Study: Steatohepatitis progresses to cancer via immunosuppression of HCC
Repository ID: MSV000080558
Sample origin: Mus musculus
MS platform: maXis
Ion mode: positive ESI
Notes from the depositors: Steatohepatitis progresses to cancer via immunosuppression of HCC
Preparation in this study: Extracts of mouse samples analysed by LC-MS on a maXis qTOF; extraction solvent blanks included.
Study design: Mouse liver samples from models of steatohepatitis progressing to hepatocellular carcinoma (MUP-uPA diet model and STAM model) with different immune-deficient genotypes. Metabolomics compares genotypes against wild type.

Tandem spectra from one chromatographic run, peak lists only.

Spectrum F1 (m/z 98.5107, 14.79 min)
77.9992 <13>
78.9957 <10>
79.0166 <13>
84.9712 <5>
86.0039 <30>
87.0018 <100>
87.0340 <6>
87.1078 <11>
88.0048 <12>
88.0227 <6>
88.9165 <8>
89.0120 <10>
90.9459 <9>
91.0091 <21>
96.0066 <44>
97.0077 <21>

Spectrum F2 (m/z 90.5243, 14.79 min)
77.0108 <3>
77.9958 <12>
79.0182 <5>
87.0025 <100>
87.0990 <3>
88.0020 <10>
88.0201 <14>
89.0005 <5>

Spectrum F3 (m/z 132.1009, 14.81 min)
86.0936 <91>
87.0948 <4>
94.9375 <3>
112.9660 <3>
112.9923 <6>
113.9639 <16>
115.9615 <4>
116.9859 <4>
117.9554 <5>
121.0332 <4>
126.9658 <4>
132.1014 <100>

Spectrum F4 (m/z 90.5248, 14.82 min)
77.9966 <6>
79.0165 <3>
87.0025 <100>
88.0021 <5>
88.0229 <7>
89.0017 <2>

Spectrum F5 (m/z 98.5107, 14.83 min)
77.9911 <5>
82.9947 <6>
86.0032 <7>
86.0211 <6>
87.0020 <52>
88.0035 <15>
88.9538 <4>
90.9408 <3>
95.0079 <8>
96.0072 <100>
97.0098 <7>

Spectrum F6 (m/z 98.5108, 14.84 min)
86.0049 <12>
87.0028 <100>
88.0166 <2>
90.9449 <5>
95.0103 <5>
96.0080 <68>
96.0464 <3>
97.0093 <3>

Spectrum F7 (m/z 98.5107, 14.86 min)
76.9976 <2>
77.9971 <6>
86.0048 <6>
87.0027 <100>
90.0056 <2>
95.0119 <4>
96.0075 <75>
97.0094 <4>

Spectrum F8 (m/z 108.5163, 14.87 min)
77.9978 <12>
82.9946 <5>
86.0049 <12>
87.0023 <100>
88.0262 <2>
90.9450 <3>
95.0086 <5>
96.0080 <68>
98.0109 <2>
99.0128 <5>
99.9454 <7>
105.0133 <7>

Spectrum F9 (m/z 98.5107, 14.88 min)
76.9990 <2>
86.0031 <4>
87.0027 <100>
90.0050 <8>
91.9954 <2>
95.0106 <4>
95.9707 <2>
96.0077 <52>

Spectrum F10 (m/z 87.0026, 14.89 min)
84.0120 <100>
87.0005 <79>

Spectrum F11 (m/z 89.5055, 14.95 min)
77.9967 <10>
82.9953 <2>
86.0049 <10>
87.0026 <100>
88.0027 <2>

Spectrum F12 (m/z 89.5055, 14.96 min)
77.9972 <23>
79.9959 <2>
81.9382 <3>
82.9944 <2>
86.0047 <8>
86.9806 <2>
87.0026 <100>
87.0445 <3>
88.0047 <9>

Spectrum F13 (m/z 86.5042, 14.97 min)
74.9331 <25>
76.9981 <23>
77.9970 <61>
79.0173 <28>
84.0123 <53>
84.9577 <100>

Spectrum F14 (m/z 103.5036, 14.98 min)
79.0171 <100>
79.0739 <37>
80.8753 <27>
81.0150 <45>
84.9395 <41>
85.9415 <25>
87.0048 <35>
88.0209 <87>
91.0254 <40>
91.9472 <79>
96.0089 <55>
97.0269 <40>
100.0057 <19>
101.9429 <35>
